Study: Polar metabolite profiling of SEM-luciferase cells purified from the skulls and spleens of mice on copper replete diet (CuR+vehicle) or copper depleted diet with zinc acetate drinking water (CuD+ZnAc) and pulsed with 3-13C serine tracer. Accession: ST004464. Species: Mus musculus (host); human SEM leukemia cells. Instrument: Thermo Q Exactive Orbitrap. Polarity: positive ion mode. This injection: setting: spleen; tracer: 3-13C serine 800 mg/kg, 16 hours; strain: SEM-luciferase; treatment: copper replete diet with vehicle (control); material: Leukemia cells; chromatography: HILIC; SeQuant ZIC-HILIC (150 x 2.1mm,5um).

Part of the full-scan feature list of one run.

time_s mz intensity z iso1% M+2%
393 198.042 1.7e5 - - -
393 243.103 1.7e5 - - -
393 183.061 1.7e5 - - -
393 277.031 1.6e5 - - -
393 142.049 1.6e5 - - -
393 193.001 1.6e5 - - -
393 280.153 1.6e5 - - -
393 386.144 1.6e5 - - -
394 173.091 1.1e6 - - -
394 236.994 3.4e5 - - -
394 232.077 3.2e5 - - -
394 650.435 1.9e5 - - -
394 137.065 1.6e5 - - -
394 200.183 1.3e5 - - -
395 171.185 6.2e5 - - -
395 234.093 4.9e5 - - -
395 134.081 3.7e5 - - -
395 274.180 3.6e5 - - -
395 309.029 2.1e5 - - -
395 102.091 1.8e5 - - -
395 142.122 1.4e5 - - -
397 236.010 1.4e6 - - -
397 249.102 9.9e5 - - -
397 213.121 6.8e5 - - -
397 407.088 4.9e5 1 27 -
397 345.065 3.4e5 - - -
397 251.982 2.7e5 - - -
397 252.084 1.9e5 - - -
397 343.279 1.8e5 - - -
397 342.087 1.7e5 - - -
397 156.987 1.5e5 - - -
397 337.315 1.4e5 - - -
397 356.151 1.3e5 - - -
398 112.086 8.6e5 - - -
398 247.123 4.6e5 - - -
398 174.997 3.6e5 - - -
398 445.952 3.1e5 - - -
398 429.264 2.4e5 - - -
399 255.003 2.6e5 - - -
399 461.181 1.3e5 - - -
